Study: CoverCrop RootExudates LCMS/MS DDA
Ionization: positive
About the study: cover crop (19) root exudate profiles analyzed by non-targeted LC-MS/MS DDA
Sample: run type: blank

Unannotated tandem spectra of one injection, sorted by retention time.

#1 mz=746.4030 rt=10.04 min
{"peakList": [[746.412, 100], [663.539, 1], [505.673, 1], [451.908, 1], [227.207, 1], [227.198, 1]]}

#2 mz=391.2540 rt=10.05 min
{"peakList": [[373.291, 37], [362.044, 30], [347.304, 44], [347.289, 100], [333.217, 30], [331.188, 32], [330.280, 37], [304.279, 35], [297.185, 57], [286.958, 31], [285.176, 30], [275.156, 30], [273.154, 32], [267.187, 37], [261.228, 46], [261.138, 44], [221.122, 39], [214.138, 32], [183.031, 52], [179.142, 51], [149.097, 36], [137.097, 30], [136.126, 46], [123.017, 40], [119.055, 61], [111.084, 31], [95.088, 59], [79.054, 31]]}

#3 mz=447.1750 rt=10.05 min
{"peakList": [[430.326, 32], [430.312, 27], [429.302, 74], [429.289, 25], [403.316, 18], [401.297, 15], [389.313, 19], [389.297, 17], [387.288, 15], [386.305, 18], [385.324, 13], [385.305, 21], [375.224, 11], [365.151, 18], [361.279, 13], [360.309, 12], [360.292, 27], [359.292, 100], [359.253, 12], [293.110, 11], [291.195, 18], [251.149, 11], [231.222, 14], [209.157, 10], [193.087, 14], [123.088, 11], [112.116, 13], [95.087, 11]]}

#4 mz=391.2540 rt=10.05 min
{"peakList": [[374.279, 23], [373.277, 22], [365.139, 21], [356.244, 32], [351.168, 38], [348.294, 17], [347.300, 100], [347.282, 47], [333.215, 34], [327.217, 17], [310.154, 16], [262.150, 34], [237.144, 29], [234.161, 23], [222.181, 19], [221.152, 17], [219.136, 16], [218.177, 23], [204.106, 19], [195.095, 19], [189.167, 16], [147.078, 17], [127.081, 17], [123.078, 16], [123.052, 17], [115.078, 21], [111.086, 17], [109.069, 23]]}

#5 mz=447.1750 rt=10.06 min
{"peakList": [[430.294, 20], [429.300, 100], [413.302, 12], [412.258, 15], [408.268, 10], [403.352, 9], [401.311, 14], [389.274, 12], [387.259, 12], [386.308, 17], [385.308, 46], [366.161, 22], [365.149, 13], [360.297, 11], [360.279, 13], [359.307, 56], [359.289, 93], [359.233, 9], [317.221, 10], [277.190, 12], [275.197, 11], [245.155, 10], [218.171, 10], [211.117, 8], [196.022, 14], [151.113, 10], [133.105, 11], [121.095, 12]]}

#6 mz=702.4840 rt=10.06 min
{"peakList": [[686.489, 3], [228.210, 4], [228.199, 3], [227.202, 100], [177.112, 2], [133.084, 5], [89.060, 3]]}

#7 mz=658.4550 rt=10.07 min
{"peakList": [[647.005, 3], [626.815, 5], [619.364, 4], [617.534, 3], [601.343, 3], [601.300, 4], [599.363, 4], [589.373, 3], [566.947, 3], [555.678, 3], [481.278, 6], [416.293, 3], [385.254, 3], [348.272, 3], [321.123, 3], [276.152, 3], [273.237, 3], [272.226, 4], [271.237, 3], [270.078, 3], [257.156, 8], [255.132, 5], [228.206, 7], [227.202, 100], [219.131, 3], [133.083, 6], [89.061, 4], [81.070, 3]]}

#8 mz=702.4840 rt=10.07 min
{"peakList": [[662.188, 3], [643.321, 2], [563.506, 3], [545.340, 2], [277.181, 2], [271.229, 3], [228.216, 3], [228.200, 7], [227.202, 100], [221.139, 2]]}

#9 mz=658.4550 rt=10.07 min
{"peakList": [[632.825, 15], [619.357, 14], [617.366, 24], [599.308, 14], [599.269, 17], [597.530, 27], [587.031, 15], [575.116, 14], [571.688, 14], [565.302, 14], [493.261, 25], [486.247, 16], [448.227, 13], [389.257, 16], [375.269, 14], [374.250, 13], [371.157, 23], [365.187, 13], [349.221, 19], [324.829, 13], [290.175, 13], [263.221, 14], [227.211, 86], [227.200, 100], [168.108, 16], [133.109, 13], [121.111, 13], [89.956, 15]]}

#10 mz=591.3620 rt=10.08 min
{"peakList": [[551.222, 100], [545.415, 72], [545.368, 65], [534.267, 19], [531.339, 55], [531.283, 26], [518.303, 31], [512.338, 18], [508.212, 29], [495.337, 21], [466.243, 17], [450.249, 17], [437.189, 24], [419.275, 31], [387.216, 24], [378.297, 17], [371.166, 29], [333.252, 25], [319.310, 29], [317.178, 18], [277.141, 18], [275.167, 23], [264.133, 17], [195.059, 20], [194.087, 18], [161.138, 44], [139.075, 30], [134.077, 17]]}

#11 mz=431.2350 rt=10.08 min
{"peakList": [[431.240, 40], [414.230, 15], [392.290, 21], [391.285, 100], [391.271, 46], [391.229, 29], [390.258, 14], [390.220, 23], [373.235, 20], [371.236, 24], [369.274, 18], [355.079, 18], [345.703, 16], [293.173, 17], [293.148, 15], [291.199, 21], [291.169, 18], [269.153, 12], [261.157, 21], [222.092, 32], [196.126, 14], [175.116, 19], [172.977, 13], [162.051, 14], [151.098, 14], [149.031, 16], [123.084, 31], [95.088, 16]]}

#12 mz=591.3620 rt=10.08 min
{"peakList": [[573.350, 47], [560.094, 73], [533.355, 73], [473.230, 82], [469.268, 54], [459.306, 47], [450.302, 49], [435.295, 52], [434.295, 53], [371.168, 76], [353.194, 58], [321.253, 73], [293.175, 52], [277.149, 100], [263.158, 68]]}

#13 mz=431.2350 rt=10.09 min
{"peakList": [[413.337, 54], [413.267, 42], [391.291, 65], [391.277, 93], [391.237, 40], [391.199, 88], [390.248, 28], [373.235, 54], [373.197, 29], [371.259, 34], [371.245, 100], [349.183, 48], [348.191, 28], [277.178, 33], [268.125, 29], [261.148, 25], [203.098, 29], [179.116, 43], [177.101, 66], [153.095, 31], [151.115, 29], [139.018, 44], [138.108, 53], [131.050, 30], [123.088, 32], [123.042, 62], [121.101, 30], [107.055, 43]]}

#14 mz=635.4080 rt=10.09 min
{"peakList": [[598.385, 100], [593.462, 71], [589.363, 37], [589.324, 45], [581.277, 50], [561.295, 52], [553.059, 35], [536.083, 55], [534.665, 38], [491.303, 38], [487.328, 45], [485.807, 39], [437.226, 79], [408.211, 39], [404.324, 33], [402.328, 64], [374.305, 36], [371.163, 45], [319.932, 40], [319.222, 49], [297.079, 38], [293.156, 38], [290.767, 45], [283.163, 69], [281.152, 39], [251.129, 40], [223.122, 42], [221.126, 60]]}

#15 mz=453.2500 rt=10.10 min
{"peakList": [[372.185, 3], [372.165, 13], [371.163, 100]]}

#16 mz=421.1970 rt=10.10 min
{"peakList": [[421.196, 3], [362.277, 3], [361.265, 3], [342.272, 29], [341.266, 100], [335.195, 2], [159.122, 3]]}

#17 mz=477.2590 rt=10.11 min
{"peakList": [[438.309, 18], [437.224, 56], [437.191, 100], [437.176, 85], [419.319, 19], [419.307, 49], [417.321, 45], [417.300, 59], [403.285, 36], [375.231, 28], [363.266, 21], [357.222, 51], [349.163, 91], [327.230, 20], [319.230, 46], [306.270, 22], [305.248, 20], [290.213, 25], [263.165, 25], [239.171, 20], [233.154, 22], [215.121, 26], [200.062, 24], [193.091, 31], [185.108, 28], [156.045, 23], [153.053, 30], [123.125, 39]]}

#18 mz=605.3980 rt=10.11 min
{"peakList": [[596.403, 31], [576.834, 45], [564.301, 71], [556.938, 44], [545.390, 76], [531.729, 53], [519.331, 34], [495.935, 44], [483.878, 42], [483.291, 31], [481.416, 44], [475.299, 36], [458.205, 49], [439.167, 52], [433.259, 50], [407.210, 40], [401.308, 37], [389.226, 48], [377.230, 100], [377.213, 47], [371.159, 53], [347.254, 44], [310.226, 49], [223.095, 41], [217.174, 40], [207.099, 39], [205.086, 31], [161.129, 32]]}

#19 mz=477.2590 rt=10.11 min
{"peakList": [[461.358, 58], [459.364, 31], [459.334, 46], [459.298, 31], [437.242, 33], [437.230, 36], [437.198, 100], [437.186, 70], [437.174, 30], [420.308, 31], [419.275, 50], [417.305, 86], [408.214, 31], [389.336, 80], [389.309, 32], [363.259, 48], [357.234, 44], [350.173, 37], [328.262, 35], [305.212, 28], [269.184, 29], [237.085, 44], [221.119, 33], [165.089, 33], [144.107, 41], [137.135, 27], [135.992, 63], [135.129, 50]]}

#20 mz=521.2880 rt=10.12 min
{"peakList": [[503.348, 42], [503.323, 54], [485.324, 43], [484.996, 39], [475.339, 42], [463.298, 100], [461.323, 54], [440.154, 80], [437.286, 35], [421.172, 44], [403.322, 76], [389.295, 67], [387.307, 57], [371.170, 49], [366.157, 34], [351.240, 33], [349.216, 35], [319.192, 80], [309.170, 66], [307.234, 40], [268.169, 33], [255.199, 33], [237.079, 70], [235.128, 76], [223.097, 38], [137.099, 33], [125.032, 95], [117.054, 40]]}

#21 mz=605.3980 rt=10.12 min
{"peakList": [[565.367, 28], [548.359, 21], [522.362, 22], [513.271, 42], [489.370, 65], [486.254, 21], [485.725, 24], [448.210, 29], [433.266, 33], [432.263, 95], [418.151, 19], [406.066, 33], [403.291, 32], [391.199, 32], [387.268, 24], [377.265, 29], [355.171, 40], [351.207, 24], [347.224, 28], [319.185, 24], [314.103, 20], [293.214, 24], [283.272, 51], [166.090, 24], [123.096, 29], [123.090, 29], [111.125, 100], [109.107, 22]]}

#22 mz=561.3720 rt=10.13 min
{"peakList": [[544.402, 67], [529.281, 50], [526.382, 47], [525.374, 100], [521.287, 67], [515.202, 60], [501.349, 60], [499.378, 47], [479.212, 47], [477.198, 45], [463.257, 77], [449.237, 48], [447.273, 65], [445.332, 75], [433.337, 53], [403.340, 47], [355.772, 53], [321.080, 78], [309.162, 60], [293.076, 47], [282.103, 45], [275.161, 67], [269.042, 43], [237.926, 45], [221.123, 72], [219.131, 48], [153.059, 93], [121.069, 52]]}

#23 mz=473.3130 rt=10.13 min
{"peakList": [[470.283, 20], [455.289, 9], [433.237, 13], [416.226, 10], [415.184, 13], [393.279, 11], [392.184, 25], [391.201, 13], [391.184, 13], [385.305, 16], [377.293, 12], [375.186, 9], [372.171, 10], [371.175, 28], [351.167, 82], [350.169, 100], [349.172, 16], [299.195, 10], [259.173, 16], [248.241, 15], [247.230, 12], [185.122, 22], [183.106, 9], [173.139, 10], [166.089, 12], [151.081, 10], [132.994, 13], [95.091, 11]]}

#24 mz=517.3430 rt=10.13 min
{"peakList": [[497.149, 52], [493.540, 36], [487.264, 45], [478.229, 100], [477.263, 85], [476.197, 36], [459.280, 36], [456.389, 42], [456.331, 80], [445.219, 36], [443.322, 46], [431.193, 39], [415.283, 57], [403.280, 45], [377.058, 58], [374.237, 57], [367.292, 48], [347.263, 57], [347.187, 57], [303.174, 81], [293.191, 39], [292.232, 41], [275.200, 38], [223.093, 36], [180.105, 51], [167.108, 52], [147.123, 80], [135.113, 43]]}

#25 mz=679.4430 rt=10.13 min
{"peakList": [[661.384, 92], [639.416, 61], [603.259, 46], [577.357, 50], [536.320, 49], [529.182, 39], [526.278, 36], [493.352, 38], [473.174, 38], [463.992, 44], [445.284, 43], [435.250, 60], [421.274, 36], [409.345, 38], [391.212, 39], [377.245, 49], [372.460, 49], [361.264, 53], [349.198, 50], [337.186, 47], [335.186, 36], [303.222, 39], [290.096, 56], [287.702, 42], [261.146, 39], [235.129, 67], [133.085, 36], [131.099, 100]]}

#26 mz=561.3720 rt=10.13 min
{"peakList": [[544.329, 51], [543.334, 57], [527.366, 36], [520.356, 31], [520.302, 50], [503.348, 100], [502.286, 65], [499.379, 44], [481.066, 45], [475.155, 35], [463.321, 32], [461.285, 34], [447.311, 61], [443.212, 35], [441.330, 49], [405.129, 51], [391.296, 35], [372.227, 46], [349.217, 46], [346.294, 35], [344.262, 43], [333.205, 40], [279.162, 33], [221.123, 36], [195.137, 39], [181.114, 34], [172.929, 48], [100.113, 83]]}

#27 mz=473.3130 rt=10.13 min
{"peakList": [[456.263, 14], [455.292, 22], [433.294, 12], [432.251, 18], [427.287, 12], [415.897, 11], [392.210, 22], [392.197, 32], [391.320, 22], [391.194, 34], [386.303, 13], [371.242, 12], [361.256, 12], [351.170, 100], [350.186, 20], [350.169, 87], [349.171, 11], [331.272, 11], [307.249, 15], [299.198, 12], [279.198, 12], [275.119, 14], [274.998, 12], [259.062, 18], [247.170, 11], [234.181, 16], [219.096, 21], [95.053, 14]]}

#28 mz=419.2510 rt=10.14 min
{"peakList": [[419.245, 75], [411.731, 35], [401.291, 45], [401.259, 47], [378.234, 26], [361.275, 100], [361.236, 58], [360.266, 70], [359.288, 32], [359.263, 95], [337.210, 53], [329.036, 42], [291.227, 40], [286.183, 33], [269.152, 29], [263.176, 48], [252.178, 66], [249.181, 34], [229.159, 31], [207.129, 31], [192.177, 52], [179.111, 43], [171.064, 49], [161.137, 36], [155.063, 38], [149.025, 73], [135.125, 33], [121.073, 48]]}

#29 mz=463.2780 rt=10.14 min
{"peakList": [[446.130, 27], [445.333, 55], [405.305, 100], [405.281, 36], [404.301, 26], [403.255, 26], [402.362, 28], [391.224, 49], [381.099, 28], [372.186, 25], [365.228, 28], [347.196, 34], [342.255, 31], [332.277, 28], [301.211, 33], [265.145, 27], [254.893, 25], [252.165, 26], [249.182, 37], [243.137, 27], [223.113, 55], [193.090, 39], [193.079, 38], [164.076, 25], [147.085, 34], [107.085, 47], [98.034, 25], [95.051, 63]]}

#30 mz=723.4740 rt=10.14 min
{"peakList": [[720.868, 29], [705.372, 30], [665.346, 100], [664.432, 35], [663.283, 27], [655.388, 32], [649.369, 28], [628.444, 31], [600.171, 61], [485.270, 26], [479.251, 28], [478.233, 29], [477.351, 28], [457.172, 34], [419.248, 41], [396.164, 28], [391.144, 39], [385.172, 36], [375.253, 38], [375.218, 27], [373.166, 55], [362.197, 28], [351.236, 63], [336.250, 28], [267.095, 31], [250.151, 34], [230.200, 37], [207.095, 29]]}

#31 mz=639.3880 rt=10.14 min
{"peakList": [[623.288, 48], [621.370, 100], [580.452, 34], [579.310, 30], [570.737, 30], [543.478, 42], [540.537, 39], [511.074, 29], [491.325, 34], [441.305, 28], [429.047, 27], [427.221, 28], [417.179, 34], [411.187, 27], [409.236, 36], [383.122, 28], [347.170, 28], [323.218, 28], [316.270, 27], [305.124, 56], [293.146, 46], [292.180, 36], [257.102, 34], [256.167, 29], [255.173, 53], [243.154, 33], [193.127, 27], [114.097, 43]]}

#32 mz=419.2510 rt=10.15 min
{"peakList": [[413.858, 28], [401.303, 35], [401.272, 50], [379.235, 45], [379.214, 34], [378.255, 45], [374.305, 55], [361.271, 100], [361.244, 32], [338.270, 50], [338.221, 34], [337.207, 63], [333.175, 31], [333.162, 24], [321.143, 27], [263.156, 39], [228.080, 52], [208.136, 34], [207.136, 29], [207.101, 57], [200.101, 33], [181.086, 35], [178.175, 41], [173.062, 24], [171.067, 39], [140.076, 57], [109.103, 74], [107.053, 27]]}

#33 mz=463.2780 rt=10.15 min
{"peakList": [[441.234, 52], [424.306, 100], [423.234, 67], [422.248, 45], [422.143, 48], [405.306, 38], [403.329, 81], [403.284, 78], [399.344, 61], [390.287, 38], [389.194, 55], [349.272, 68], [348.257, 55], [335.182, 72], [293.148, 41], [292.236, 51], [277.142, 90], [264.164, 71], [263.170, 38], [255.116, 43], [247.126, 72], [217.158, 51], [207.099, 38], [193.105, 49], [191.119, 39], [133.113, 54], [125.016, 59], [111.043, 62]]}

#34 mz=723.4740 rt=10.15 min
{"peakList": [[706.487, 75], [665.237, 75], [663.513, 45], [635.347, 59], [623.445, 45], [535.329, 45], [494.266, 64], [481.561, 98], [477.141, 48], [473.216, 54], [471.314, 46], [462.016, 46], [451.235, 96], [408.809, 82], [400.051, 93], [399.201, 43], [398.229, 43], [395.240, 45], [368.210, 57], [344.159, 70], [336.159, 100], [315.201, 54], [284.096, 45], [280.165, 43], [263.132, 43], [243.118, 52], [237.118, 57], [131.086, 68]]}

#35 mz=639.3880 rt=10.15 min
{"peakList": [[623.273, 80], [621.407, 47], [604.469, 46], [598.952, 42], [547.071, 100], [477.351, 42], [454.249, 66], [436.232, 44], [424.146, 54], [420.288, 44], [394.239, 51], [393.210, 42], [389.219, 41], [371.176, 58], [363.247, 41], [359.212, 41], [352.218, 51], [350.038, 42], [317.151, 47], [297.125, 41], [282.182, 46], [255.121, 41], [237.148, 41], [206.135, 51], [205.156, 59], [153.024, 76], [116.073, 41], [105.069, 44]]}

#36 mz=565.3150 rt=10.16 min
{"peakList": [[548.281, 57], [547.292, 71], [529.338, 57], [526.495, 59], [524.315, 82], [502.417, 63], [501.295, 64], [496.256, 63], [491.348, 100], [463.353, 93], [447.318, 61], [443.799, 89], [440.214, 86], [435.240, 77], [412.293, 61], [371.164, 95], [363.260, 68], [351.196, 88], [321.251, 60], [293.180, 70], [289.220, 68], [224.133, 73], [207.081, 59], [184.041, 75], [183.064, 66], [139.077, 59], [137.091, 80], [123.085, 75]]}

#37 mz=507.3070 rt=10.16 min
{"peakList": [[507.301, 100], [489.351, 9], [486.788, 9], [467.220, 15], [449.357, 12], [449.249, 9], [447.315, 16], [426.141, 49], [425.163, 9], [403.136, 13], [391.325, 10], [386.117, 12], [385.127, 29], [385.115, 91], [384.124, 47], [383.101, 23], [373.302, 9], [371.174, 14], [355.069, 13], [343.066, 10], [317.215, 11], [299.014, 10], [259.114, 27], [220.148, 9], [183.068, 20], [180.148, 12], [136.075, 12], [131.070, 9]]}

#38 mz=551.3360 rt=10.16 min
{"peakList": [[493.356, 61], [461.289, 35], [436.447, 65], [421.252, 35], [403.219, 35], [391.197, 46], [361.196, 35], [341.085, 36], [335.142, 42], [326.342, 36], [325.182, 35], [310.213, 35], [307.237, 100], [303.234, 44], [288.160, 62], [283.200, 39], [279.185, 35], [249.183, 47], [249.156, 39], [236.084, 33], [201.091, 38], [179.072, 46], [164.045, 42], [153.049, 49], [150.079, 38], [107.093, 71], [107.080, 39], [105.076, 62]]}

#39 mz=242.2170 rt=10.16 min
{"peakList": [[237.157, 24], [224.238, 24], [213.138, 29], [197.099, 21], [182.088, 26], [173.142, 25], [157.091, 20], [155.102, 25], [153.071, 48], [152.110, 26], [148.084, 28], [144.131, 24], [135.080, 25], [131.085, 23], [130.128, 24], [130.121, 41], [119.049, 23], [116.975, 20], [116.116, 100], [116.111, 66], [114.959, 53], [111.018, 20], [109.107, 25], [102.095, 93], [100.979, 26], [94.983, 32], [71.949, 20], [58.025, 24]]}

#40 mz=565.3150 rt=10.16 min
{"peakList": [[535.801, 24], [525.309, 26], [525.264, 26], [506.367, 65], [505.371, 100], [484.268, 20], [473.294, 28], [465.329, 23], [463.348, 33], [459.342, 33], [459.201, 26], [448.497, 20], [433.304, 21], [421.426, 26], [395.271, 23], [395.244, 26], [391.258, 32], [380.241, 22], [375.296, 26], [371.167, 35], [312.987, 20], [310.103, 31], [295.142, 22], [293.145, 28], [288.189, 27], [257.196, 27], [175.150, 30], [159.110, 20]]}

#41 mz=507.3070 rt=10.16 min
{"peakList": [[472.314, 14], [471.315, 23], [471.282, 27], [467.228, 23], [449.218, 15], [447.320, 18], [438.139, 24], [433.258, 21], [432.693, 17], [429.298, 21], [426.145, 72], [425.156, 25], [416.141, 15], [408.377, 14], [385.125, 100], [385.107, 81], [384.124, 33], [371.170, 15], [351.074, 21], [342.068, 19], [321.208, 18], [293.176, 17], [291.204, 21], [279.155, 17], [238.121, 17], [235.133, 14], [195.005, 19], [193.083, 20]]}

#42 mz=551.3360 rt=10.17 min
{"peakList": [[536.299, 68], [533.392, 37], [533.302, 29], [515.653, 36], [492.304, 33], [492.242, 30], [491.339, 100], [489.399, 28], [477.359, 35], [469.541, 28], [449.317, 44], [425.167, 31], [364.290, 37], [337.232, 34], [310.149, 28], [279.151, 41], [265.107, 34], [263.163, 53], [247.172, 41], [229.044, 30], [210.133, 30], [199.097, 44], [149.134, 32], [147.118, 36], [140.071, 35], [139.076, 59], [131.091, 46], [123.081, 38]]}

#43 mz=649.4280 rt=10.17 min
{"peakList": [[632.281, 38], [611.509, 39], [608.266, 41], [524.229, 36], [473.293, 43], [467.298, 50], [457.843, 38], [433.331, 70], [419.210, 46], [412.224, 38], [407.313, 84], [405.145, 41], [396.172, 38], [389.299, 57], [387.216, 35], [363.261, 58], [346.197, 47], [327.192, 100], [304.247, 97], [295.199, 36], [293.140, 46], [289.143, 36], [247.173, 55], [236.138, 38], [211.088, 38], [166.097, 43], [105.069, 36], [97.102, 66]]}

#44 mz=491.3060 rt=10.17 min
{"peakList": [[491.302, 100], [473.359, 5], [473.328, 7], [473.256, 5], [446.072, 3], [432.317, 5], [431.280, 14], [431.260, 5], [409.200, 5], [408.143, 7], [403.293, 7], [391.244, 4], [378.285, 6], [373.202, 3], [372.302, 5], [363.253, 5], [361.279, 4], [335.249, 3], [333.201, 5], [319.212, 3], [293.176, 7], [261.142, 5], [239.202, 3], [233.154, 5], [208.133, 3], [181.126, 4], [149.090, 3], [99.090, 5]]}

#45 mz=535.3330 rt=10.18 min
{"peakList": [[478.263, 71], [477.341, 59], [476.299, 49], [475.380, 54], [475.351, 88], [463.288, 56], [462.074, 100], [447.382, 57], [447.314, 51], [437.228, 50], [428.296, 60], [415.322, 41], [407.219, 50], [373.315, 91], [363.248, 64], [360.191, 53], [352.148, 56], [351.223, 43], [345.715, 43], [335.205, 89], [309.217, 53], [283.218, 66], [270.161, 50], [265.174, 60], [251.131, 44], [209.124, 46], [199.130, 46], [181.094, 79]]}

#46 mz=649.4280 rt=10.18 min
{"peakList": [[609.357, 58], [609.266, 38], [608.254, 40], [604.291, 51], [590.406, 45], [563.324, 55], [552.266, 41], [550.335, 40], [527.179, 53], [501.257, 40], [497.090, 42], [479.327, 55], [461.337, 45], [437.311, 40], [411.662, 49], [399.968, 49], [383.224, 45], [371.168, 40], [362.193, 56], [337.180, 100], [335.168, 53], [332.237, 47], [287.063, 78], [265.148, 68], [261.192, 42], [246.207, 73], [207.097, 60], [177.112, 38]]}

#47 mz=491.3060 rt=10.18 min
{"peakList": [[473.336, 100], [473.288, 49], [455.276, 34], [451.291, 53], [449.339, 49], [442.965, 37], [433.281, 43], [432.295, 33], [431.316, 35], [431.286, 84], [431.271, 34], [415.292, 31], [403.275, 49], [401.798, 36], [345.240, 48], [339.111, 41], [337.207, 45], [321.025, 35], [293.172, 37], [279.165, 39], [275.166, 30], [261.153, 31], [251.166, 50], [211.063, 32], [207.133, 43], [207.067, 46], [195.139, 63], [107.085, 44]]}

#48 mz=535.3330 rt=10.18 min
{"peakList": [[535.331, 100], [519.325, 35], [517.326, 30], [492.400, 35], [492.337, 29], [475.350, 54], [475.335, 71], [462.330, 69], [455.350, 32], [453.177, 38], [447.760, 48], [434.192, 31], [415.237, 62], [395.706, 27], [382.283, 28], [371.767, 35], [365.222, 28], [362.262, 65], [354.176, 28], [339.119, 36], [325.181, 31], [289.223, 27], [277.177, 28], [251.163, 35], [232.106, 39], [221.124, 42], [143.103, 42], [119.096, 28]]}

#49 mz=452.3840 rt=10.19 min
{"peakList": [[416.273, 3], [412.273, 3], [411.253, 3], [408.266, 3], [372.177, 4], [372.161, 4], [371.163, 100], [370.995, 3], [370.335, 22], [293.180, 3], [277.082, 5], [254.181, 3], [251.141, 5], [234.152, 4], [219.133, 4], [218.128, 4], [218.050, 4], [210.148, 4], [146.082, 11], [130.165, 6], [129.053, 3], [128.070, 54], [111.045, 24], [111.039, 9], [110.068, 11], [110.060, 25], [82.070, 6], [82.065, 14]]}

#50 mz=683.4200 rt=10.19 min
{"peakList": [[674.887, 43], [666.355, 98], [640.703, 30], [619.327, 39], [613.445, 42], [610.365, 29], [574.813, 29], [549.284, 40], [546.600, 39], [527.633, 43], [494.353, 29], [467.218, 30], [466.216, 36], [457.127, 32], [447.297, 52], [446.945, 37], [407.169, 62], [387.145, 37], [355.279, 30], [341.272, 37], [309.180, 32], [259.177, 31], [252.981, 29], [177.123, 90], [166.107, 40], [160.069, 40], [131.109, 100], [123.080, 30]]}

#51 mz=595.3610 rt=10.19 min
{"peakList": [[577.369, 49], [566.053, 39], [553.075, 34], [537.320, 35], [536.334, 70], [518.275, 79], [507.191, 100], [495.292, 35], [473.333, 49], [468.217, 44], [467.223, 31], [461.245, 32], [454.303, 32], [428.998, 40], [427.250, 35], [393.263, 39], [384.167, 32], [319.003, 34], [317.812, 31], [310.165, 31], [309.292, 51], [307.894, 36], [269.140, 35], [250.174, 31], [247.217, 42], [237.130, 36], [193.084, 36], [123.083, 34]]}
